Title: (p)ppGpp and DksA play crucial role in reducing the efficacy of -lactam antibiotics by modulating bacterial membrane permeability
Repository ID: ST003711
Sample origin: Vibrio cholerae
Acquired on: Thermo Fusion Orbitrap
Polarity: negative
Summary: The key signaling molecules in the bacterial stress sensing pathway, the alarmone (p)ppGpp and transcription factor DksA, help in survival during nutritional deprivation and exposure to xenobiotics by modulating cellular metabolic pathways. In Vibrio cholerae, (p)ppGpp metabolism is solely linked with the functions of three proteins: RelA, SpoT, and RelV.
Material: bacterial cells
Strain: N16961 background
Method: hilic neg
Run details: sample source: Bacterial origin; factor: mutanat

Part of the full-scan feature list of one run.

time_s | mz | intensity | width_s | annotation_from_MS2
5 | 132.8677 | 2.3e5 | 12 |
5 | 134.8647 | 1.4e5 | 12 |
5 | 134.8659 | 7.7e4 | 12 |
14 | 160.8419 | 1.9e5 | 43 |
14 | 164.8360 | 5.8e4 | 41 |
19 | 162.8390 | 1.8e5 | 48 |
49 | 116.9284 | 1.2e5 | 12 |
51 | 666.0600 | 1.2e6 | 7 |
51 | 486.1918 | 7.3e4 | 5 |
51 | 664.0657 | 6.1e4 | 5 |
53 | 473.2826 | 1.5e6 | 7 | C28H42O4P-
53 | 421.2266 | 1.1e5 | 7 |
53 | 321.2109 | 1.0e5 | 5 |
53 | 437.1769 | 7.7e4 | 5 |
55 | 325.1844 | 1.7e7 | 7 |
55 | 339.1999 | 1.2e7 | 7 |
55 | 311.1689 | 1.1e7 | 9 | C17H27O3S-
55 | 265.1481 | 1.1e7 | 7 | C12H26O4S [M-H]-
55 | 293.1794 | 3.3e6 | 7 | C14H29O4S-
55 | 485.2825 | 2.1e6 | 7 |
55 | 309.1745 | 1.4e6 | 7 |
55 | 353.2003 | 5.8e5 | 7 |
55 | 337.2056 | 4.6e5 | 7 | C16H33O5S-
55 | 381.2316 | 1.7e5 | 7 |
55 | 353.2154 | 1.6e5 | 7 |
55 | 423.1614 | 1.3e5 | 7 |
55 | 337.1845 | 1.1e5 | 9 |
55 | 134.8945 | 1.1e5 | 7 |
55 | 409.1457 | 1.0e5 | 7 |
55 | 425.2579 | 6.7e4 | 7 |
55 | 266.1479 | 6.2e4 | 9 |
56 | 297.1531 | 2.1e6 | 7 | C16H25O3S-
56 | 397.2265 | 2.1e5 | 9 |
56 | 730.5031 | 1.0e5 | 7 |
56 | 323.1691 | 9.4e4 | 7 |
56 | 441.2527 | 7.4e4 | 7 |
56 | 756.5187 | 5.8e4 | 7 |
58 | 745.5025 | 7.4e6 | 9 | PG 34:2, C40H75O10P [M-H]-
58 | 275.1688 | 4.0e5 | 9 | C14H27O3S-
58 | 773.5338 | 2.6e5 | 9 | PG 36:2, C42H79O10P [M-H]-
58 | 759.5183 | 1.0e5 | 9 | PG 35:2, C41H77O10P [M-H]-
60 | 719.4869 | 1.6e7 | 9 | PG 32:1, C38H73O10P [M-H]-
60 | 717.4719 | 4.4e6 | 9 | PG 32:2, C38H71O10P [M-H]-
60 | 693.4714 | 2.5e6 | 7 |
60 | 691.4560 | 1.1e6 | 7 | PG 30:1, C36H69O10P [M-H]-
60 | 665.4404 | 1.5e5 | 9 | PG 28:0, C34H67O10P [M-H]-
60 | 299.2593 | 1.4e5 | 14 | C18H35O3-
60 | 689.4405 | 7.1e4 | 7 |
60 | 817.4645 | 6.6e4 | 11 |
62 | 351.2906 | 4.1e5 | 7 | C22H39O3-
62 | 323.2593 | 2.6e5 | 7 | C20H35O3-
62 | 485.0688 | 1.9e5 | 7 |
62 | 311.2957 | 1.8e5 | 7 |
62 | 585.3290 | 1.6e5 | 7 |
62 | 588.4384 | 1.5e5 | 7 |
62 | 616.4698 | 1.0e5 | 7 |
62 | 337.3114 | 7.2e4 | 7 |
62 | 735.4823 | 7.1e4 | 7 |
62 | 557.1085 | 7.1e4 | 7 |
62 | 250.1451 | 6.4e4 | 9 |
63 | 255.2330 | 4.1e7 | 7 |
63 | 283.2643 | 1.8e7 | 7 |
63 | 281.2488 | 7.8e6 | 7 | C18H33O2-
63 | 112.9854 | 1.9e6 | 7 |
63 | 126.9048 | 7.9e5 | 7 |
63 | 443.2474 | 7.2e5 | 7 |
63 | 269.2487 | 5.1e5 | 7 |
63 | 658.5169 | 4.6e5 | 5 |
63 | 279.2332 | 4.3e5 | 7 |
63 | 488.2379 | 2.8e5 | 5 |
63 | 251.2019 | 2.8e5 | 9 |
63 | 329.0471 | 2.8e5 | 7 |
63 | 134.8944 | 2.6e5 | 5 |
63 | 656.5008 | 2.2e5 | 5 |
63 | 68.9955 | 1.9e5 | 7 |
63 | 239.1290 | 1.6e5 | 7 |
63 | 301.2385 | 1.4e5 | 5 |
63 | 267.2331 | 1.3e5 | 7 |
63 | 291.1966 | 1.3e5 | 5 |
63 | 313.0786 | 1.2e5 | 7 |
63 | 381.2413 | 1.2e5 | 7 |
63 | 295.2644 | 1.1e5 | 7 |
63 | 296.2596 | 1.0e5 | 7 |
63 | 329.2699 | 8.3e4 | 7 |
63 | 379.2256 | 7.4e4 | 5 |
65 | 227.2017 | 4.1e7 | 7 |
65 | 374.2450 | 3.7e7 | 7 | C21H32N3O3-
65 | 434.2661 | 3.7e7 | 7 |
65 | 253.2176 | 1.5e7 | 7 |
65 | 389.2910 | 1.1e7 | 7 |
65 | 417.3223 | 7.7e6 | 7 | C23H45O6-
65 | 420.2505 | 6.9e6 | 9 |
65 | 602.4540 | 2.4e6 | 7 |
65 | 410.2217 | 2.4e6 | 9 |
65 | 417.2510 | 2.4e6 | 7 |
65 | 269.2124 | 1.8e6 | 7 |
65 | 630.4853 | 1.5e6 | 7 |
65 | 375.2750 | 1.3e6 | 5 |
65 | 365.2466 | 1.0e6 | 5 |
65 | 403.3066 | 1.0e6 | 7 |
65 | 390.2399 | 9.6e5 | 7 |
65 | 393.2778 | 9.0e5 | 7 |
65 | 241.2174 | 7.2e5 | 7 |
65 | 628.4696 | 5.2e5 | 7 |
65 | 225.1862 | 4.9e5 | 7 |
65 | 749.4974 | 4.9e5 | 5 |
65 | 325.1788 | 4.7e5 | 5 |
65 | 271.2280 | 4.7e5 | 7 |
65 | 233.1547 | 4.4e5 | 7 |
65 | 613.5417 | 3.9e5 | 7 |
65 | 400.3070 | 3.7e5 | 7 |
65 | 361.1874 | 3.5e5 | 5 |
65 | 372.2757 | 3.4e5 | 5 |
65 | 543.2964 | 3.4e5 | 7 |
65 | 301.1662 | 3.3e5 | 7 |
65 | 353.2101 | 3.3e5 | 9 |
65 | 297.2436 | 3.3e5 | 7 |
65 | 395.2747 | 3.1e5 | 7 |
65 | 809.5195 | 2.2e5 | 5 |
65 | 213.1860 | 1.7e5 | 9 |
65 | 205.1598 | 1.7e5 | 7 |
65 | 611.5257 | 1.5e5 | 7 |
65 | 351.1944 | 1.4e5 | 7 |
65 | 311.1632 | 1.4e5 | 5 |
65 | 339.1944 | 9.9e4 | 7 |
65 | 273.2073 | 9.9e4 | 5 |
65 | 239.2019 | 9.3e4 | 7 |
65 | 221.1549 | 8.5e4 | 7 |
65 | 277.1662 | 8.5e4 | 7 |
65 | 389.0683 | 7.7e4 | 7 |
65 | 247.1706 | 7.3e4 | 9 |
65 | 445.3534 | 7.0e4 | 7 |
65 | 670.4407 | 6.6e4 | 9 |
65 | 408.2063 | 6.6e4 | 7 |
65 | 645.4505 | 6.3e4 | 11 |
65 | 126.9527 | 5.8e4 | 5 |
67 | 473.2181 | 8.3e6 | 7 |
67 | 199.1703 | 3.3e6 | 7 |
67 | 459.2025 | 1.2e6 | 9 |
67 | 293.1760 | 7.7e5 | 5 |
67 | 239.0597 | 6.1e5 | 7 |
67 | 197.1547 | 6.0e5 | 5 |
67 | 137.0243 | 5.6e5 | 7 |
67 | 449.1736 | 5.2e5 | 5 |
67 | 456.2028 | 4.1e5 | 5 |
67 | 241.1810 | 3.6e5 | 11 |
67 | 785.4742 | 3.3e5 | 7 |
67 | 361.2599 | 2.2e5 | 7 |
67 | 223.0285 | 2.0e5 | 9 |
67 | 243.1967 | 1.8e5 | 7 |
67 | 347.1716 | 1.5e5 | 7 |
67 | 574.4229 | 1.5e5 | 9 |
67 | 642.4097 | 1.3e5 | 7 |
67 | 277.1811 | 1.0e5 | 7 |
67 | 515.2651 | 9.7e4 | 5 |
67 | 240.0593 | 9.4e4 | 7 |
67 | 82.9539 | 8.4e4 | 7 |
67 | 247.0442 | 7.9e4 | 7 |
67 | 559.2914 | 7.8e4 | 7 |
67 | 329.1527 | 6.8e4 | 5 |
67 | 185.1547 | 6.3e4 | 5 |
67 | 211.1340 | 6.1e4 | 7 |
69 | 215.1653 | 3.3e5 | 7 |
69 | 171.1390 | 2.4e5 | 7 |
69 | 152.0352 | 1.4e5 | 11 |
69 | 270.2077 | 1.2e5 | 7 |
69 | 179.0713 | 1.0e5 | 7 |
69 | 192.0666 | 8.0e4 | 5 |
69 | 575.2862 | 6.6e4 | 7 |
70 | 437.2406 | 5.0e5 | 9 |
70 | 151.0399 | 4.2e5 | 7 |
70 | 157.1233 | 3.3e5 | 9 |
70 | 233.0463 | 2.3e5 | 5 |
70 | 165.0408 | 2.2e5 | 7 |
70 | 213.1496 | 1.8e5 | 7 |
70 | 267.1140 | 1.2e5 | 7 |
70 | 225.0621 | 6.2e4 | 5 |
70 | 511.3043 | 5.9e4 | 7 |
72 | 483.2730 | 1.3e6 | 7 | LPG 16:0, C22H45O9P [M-H]-
72 | 481.2574 | 9.1e5 | 9 | LPG 16:1, C22H43O9P [M-H]-
72 | 121.0293 | 7.4e5 | 7 |
72 | 509.2885 | 5.0e5 | 7 |
72 | 144.0453 | 3.5e5 | 5 |
72 | 163.0763 | 2.9e5 | 7 |
72 | 253.1447 | 2.1e5 | 7 |
72 | 134.8945 | 2.0e5 | 9 |
72 | 197.8079 | 1.4e5 | 7 |
72 | 814.5244 | 1.2e5 | 5 |
72 | 195.8108 | 1.1e5 | 7 |
72 | 110.9578 | 1.1e5 | 7 |
72 | 135.9208 | 8.9e4 | 7 |
72 | 199.8050 | 6.8e4 | 9 |
74 | 129.0556 | 1.2e6 | 7 |
74 | 788.5087 | 3.2e5 | 7 |
74 | 843.5146 | 2.6e5 | 5 |
74 | 869.5304 | 9.2e4 | 7 |
74 | 786.4936 | 8.5e4 | 7 |
74 | 187.1339 | 7.5e4 | 7 |
74 | 136.8916 | 7.0e4 | 18 |
74 | 115.0035 | 6.4e4 | 9 |
